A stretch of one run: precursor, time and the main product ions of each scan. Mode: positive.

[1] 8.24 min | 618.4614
BEGIN PEAKS
m=89.0564 h=19
m=95.0873 h=24
m=117.1114 h=25
m=159.1145 h=19
m=177.1072 h=23
m=211.1604 h=21
m=254.1449 h=25
m=317.1682 h=25
m=317.2426 h=19
m=429.3965 h=20
m=475.3248 h=20
m=507.3786 h=24
m=600.5378 h=27
m=618.4612 h=100
END PEAKS

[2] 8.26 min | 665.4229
BEGIN PEAKS
m=101.0958 h=25
m=117.0877 h=20
m=140.0690 h=20
m=184.0985 h=20
m=209.0828 h=25
m=215.1483 h=30
m=267.1585 h=23
m=394.9688 h=21
m=427.7997 h=21
m=631.4618 h=21
m=659.4811 h=24
m=662.4649 h=32
m=662.5402 h=20
m=665.4262 h=100
END PEAKS

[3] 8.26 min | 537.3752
BEGIN PEAKS
m=95.0505 h=50
m=167.0577 h=57
m=175.1496 h=54
m=179.1023 h=46
m=197.0612 h=54
m=245.1898 h=46
m=248.0589 h=50
m=264.2689 h=60
m=327.2870 h=52
m=461.3646 h=51
m=535.3574 h=61
m=535.3990 h=51
m=535.4571 h=55
m=537.3746 h=100
END PEAKS

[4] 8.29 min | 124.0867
BEGIN PEAKS
m=123.0892 h=15
m=124.0368 h=20
m=124.0855 h=100
END PEAKS

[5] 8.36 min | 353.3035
BEGIN PEAKS
m=85.0447 h=25
m=130.9705 h=18
m=133.0995 h=29
m=135.0861 h=38
m=184.0741 h=27
m=201.0296 h=21
m=203.1039 h=25
m=312.3255 h=24
m=313.2894 h=23
m=331.3010 h=54
m=332.3172 h=26
m=349.3117 h=21
m=351.1831 h=24
m=353.3040 h=100
END PEAKS

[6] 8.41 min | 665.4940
BEGIN PEAKS
m=93.0704 h=24
m=102.0655 h=20
m=185.0951 h=24
m=211.0911 h=25
m=307.1410 h=20
m=307.2629 h=20
m=349.2004 h=22
m=379.1337 h=20
m=393.3111 h=20
m=609.5107 h=27
m=662.4556 h=32
m=663.4257 h=27
m=663.4711 h=30
m=665.4938 h=100
END PEAKS

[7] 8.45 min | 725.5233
BEGIN PEAKS
m=170.9940 h=51
m=175.0996 h=53
m=209.1202 h=43
m=274.0454 h=43
m=312.1574 h=49
m=324.2207 h=45
m=326.1673 h=45
m=469.3928 h=46
m=483.3676 h=59
m=521.1010 h=52
m=546.3699 h=43
m=717.4950 h=44
m=723.5009 h=59
m=725.5167 h=100
END PEAKS

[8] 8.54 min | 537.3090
BEGIN PEAKS
m=111.0456 h=20
m=133.0847 h=30
m=153.0892 h=19
m=227.1589 h=22
m=264.2689 h=30
m=265.2693 h=19
m=360.1775 h=17
m=500.3861 h=17
m=520.5048 h=33
m=521.5163 h=16
m=523.4080 h=20
m=535.3618 h=19
m=535.4122 h=28
m=537.3089 h=100
END PEAKS

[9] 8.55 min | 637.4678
BEGIN PEAKS
m=132.0832 h=34
m=133.0927 h=36
m=171.1066 h=36
m=176.0268 h=36
m=237.2459 h=35
m=293.2371 h=36
m=294.1808 h=33
m=320.1813 h=41
m=377.2015 h=37
m=385.2704 h=42
m=449.3275 h=47
m=566.0214 h=41
m=635.4514 h=78
m=637.4640 h=100
END PEAKS

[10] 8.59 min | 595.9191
BEGIN PEAKS
m=107.0866 h=43
m=109.0997 h=45
m=135.0816 h=46
m=135.1047 h=42
m=147.0740 h=43
m=147.1174 h=43
m=183.1125 h=45
m=188.1176 h=50
m=265.2157 h=45
m=561.8433 h=100
m=564.1546 h=46
m=578.5175 h=57
m=593.4455 h=43
m=593.4514 h=72
END PEAKS

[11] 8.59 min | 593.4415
BEGIN PEAKS
m=135.1139 h=43
m=174.0988 h=44
m=230.1499 h=46
m=263.1832 h=43
m=323.9021 h=45
m=332.8104 h=43
m=363.2134 h=46
m=422.3362 h=53
m=423.3050 h=54
m=476.3829 h=47
m=571.3498 h=45
m=590.4146 h=50
m=590.4704 h=49
m=591.4545 h=100
END PEAKS

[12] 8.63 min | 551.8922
BEGIN PEAKS
m=85.1014 h=55
m=107.9646 h=51
m=157.1021 h=61
m=181.0815 h=56
m=223.1346 h=53
m=285.2661 h=52
m=417.2390 h=100
m=419.2261 h=56
m=427.3057 h=53
m=541.4207 h=59
m=543.3745 h=87
m=549.3734 h=62
m=549.4110 h=94
m=549.4526 h=64
END PEAKS

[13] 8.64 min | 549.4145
BEGIN PEAKS
m=124.0768 h=79
m=136.0744 h=79
m=151.1153 h=58
m=177.1254 h=66
m=188.1310 h=78
m=252.0508 h=63
m=266.8397 h=79
m=293.1700 h=100
m=396.2294 h=87
m=541.4022 h=60
m=543.2957 h=62
m=543.3792 h=61
m=547.4108 h=95
m=549.4181 h=64
END PEAKS

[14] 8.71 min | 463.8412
BEGIN PEAKS
m=89.0595 h=100
m=90.9785 h=72
m=167.0194 h=57
m=173.0984 h=52
m=232.1237 h=58
m=275.1625 h=90
m=285.1585 h=59
m=326.7064 h=53
m=329.1832 h=63
m=329.6848 h=71
m=415.2783 h=58
m=444.3738 h=58
m=447.3816 h=52
m=452.2852 h=74
END PEAKS

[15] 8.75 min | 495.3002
BEGIN PEAKS
m=143.1087 h=25
m=151.8496 h=31
m=171.1006 h=24
m=189.1634 h=26
m=193.1322 h=26
m=206.0812 h=25
m=212.1033 h=25
m=312.2523 h=26
m=350.2155 h=24
m=449.4145 h=27
m=475.4160 h=25
m=479.3904 h=26
m=493.3735 h=33
m=495.3060 h=100
END PEAKS

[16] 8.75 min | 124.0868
BEGIN PEAKS
m=123.0892 h=26
m=124.0866 h=100
m=124.1080 h=7
END PEAKS

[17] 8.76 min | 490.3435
BEGIN PEAKS
m=111.0729 h=46
m=177.1149 h=44
m=190.8762 h=61
m=209.1490 h=48
m=235.1303 h=100
m=284.8119 h=44
m=305.1411 h=71
m=308.8087 h=46
m=361.1970 h=47
m=361.8206 h=54
m=414.8972 h=46
m=447.3687 h=46
m=473.3075 h=46
m=487.3450 h=46
END PEAKS

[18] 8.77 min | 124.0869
BEGIN PEAKS
m=123.0823 h=10
m=124.0550 h=8
m=124.0870 h=100
m=124.1613 h=4
END PEAKS

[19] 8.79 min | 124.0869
BEGIN PEAKS
m=123.0958 h=20
m=123.9633 h=10
m=124.0350 h=3
m=124.0871 h=100
m=124.1413 h=2
END PEAKS

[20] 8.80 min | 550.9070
BEGIN PEAKS
m=76.0749 h=49
m=90.9766 h=48
m=116.1175 h=47
m=117.0883 h=58
m=173.1508 h=78
m=175.0918 h=45
m=185.1493 h=100
m=214.1510 h=42
m=272.7028 h=42
m=330.7466 h=65
m=347.2901 h=46
m=525.4714 h=47
m=537.0042 h=47
m=548.3656 h=46
END PEAKS

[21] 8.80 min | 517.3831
BEGIN PEAKS
m=90.9747 h=33
m=163.1141 h=36
m=181.0953 h=31
m=185.1548 h=29
m=191.9103 h=42
m=216.0621 h=31
m=225.1977 h=32
m=231.1524 h=34
m=239.2374 h=36
m=261.1443 h=89
m=351.1351 h=28
m=397.3827 h=35
m=480.3704 h=32
m=517.3885 h=100
END PEAKS

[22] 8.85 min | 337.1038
BEGIN PEAKS
m=109.0955 h=11
m=142.1234 h=17
m=151.0960 h=21
m=190.9310 h=23
m=235.0981 h=21
m=258.8602 h=19
m=277.9193 h=17
m=280.1342 h=17
m=296.1583 h=21
m=312.6809 h=29
m=319.2819 h=18
m=320.2417 h=21
m=335.1825 h=19
m=337.1041 h=100
END PEAKS

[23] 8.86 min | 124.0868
BEGIN PEAKS
m=107.0599 h=9
m=124.0881 h=100
END PEAKS

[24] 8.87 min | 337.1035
BEGIN PEAKS
m=140.0667 h=12
m=157.0102 h=31
m=169.1998 h=31
m=216.0854 h=36
m=217.0391 h=34
m=272.1203 h=45
m=276.8730 h=43
m=282.8325 h=12
m=292.9445 h=33
m=293.1487 h=39
m=298.3142 h=26
m=319.1931 h=36
m=335.1538 h=28
m=337.1043 h=100
END PEAKS

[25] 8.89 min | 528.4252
BEGIN PEAKS
m=81.0736 h=34
m=129.0524 h=30
m=133.0996 h=32
m=153.0892 h=31
m=167.1040 h=83
m=209.1154 h=55
m=227.1255 h=33
m=258.1762 h=30
m=273.1301 h=30
m=439.3152 h=32
m=493.3845 h=85
m=494.3889 h=29
m=511.3976 h=100
m=512.4051 h=34
END PEAKS

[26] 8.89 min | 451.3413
BEGIN PEAKS
m=83.0835 h=12
m=89.0583 h=14
m=107.0825 h=13
m=111.0458 h=27
m=121.0837 h=12
m=149.0940 h=14
m=163.1115 h=15
m=179.1095 h=41
m=191.2113 h=16
m=242.0993 h=16
m=388.2221 h=12
m=413.3962 h=13
m=449.2121 h=14
m=451.3400 h=100
END PEAKS

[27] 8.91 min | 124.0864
BEGIN PEAKS
m=123.0958 h=8
m=124.0383 h=7
m=124.0865 h=100
END PEAKS

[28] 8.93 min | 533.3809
BEGIN PEAKS
m=119.0469 h=3
m=131.0707 h=4
m=171.1031 h=2
m=180.0800 h=2
m=221.1468 h=3
m=279.1534 h=3
m=360.2415 h=2
m=427.9271 h=4
m=464.2770 h=3
m=464.3241 h=3
m=467.4221 h=3
m=512.3985 h=4
m=531.3727 h=3
m=533.3817 h=100
END PEAKS

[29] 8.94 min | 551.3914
BEGIN PEAKS
m=133.0995 h=21
m=142.9362 h=50
m=149.0624 h=25
m=181.1166 h=21
m=188.1558 h=24
m=236.2303 h=23
m=262.2536 h=24
m=263.2355 h=49
m=278.0883 h=22
m=280.2621 h=39
m=527.9957 h=24
m=539.4943 h=22
m=549.4105 h=22
m=551.3916 h=100
END PEAKS

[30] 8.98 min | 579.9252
BEGIN PEAKS
m=108.0847 h=15
m=115.1139 h=18
m=164.9191 h=47
m=173.1537 h=100
m=214.1557 h=27
m=231.1949 h=29
m=243.1768 h=41
m=280.2628 h=14
m=311.2416 h=14
m=429.2886 h=20
m=568.9278 h=17
m=571.9149 h=20
m=577.4067 h=50
m=579.9268 h=36
END PEAKS

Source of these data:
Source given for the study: Homo sapiens
Instrument: maXis
Preparation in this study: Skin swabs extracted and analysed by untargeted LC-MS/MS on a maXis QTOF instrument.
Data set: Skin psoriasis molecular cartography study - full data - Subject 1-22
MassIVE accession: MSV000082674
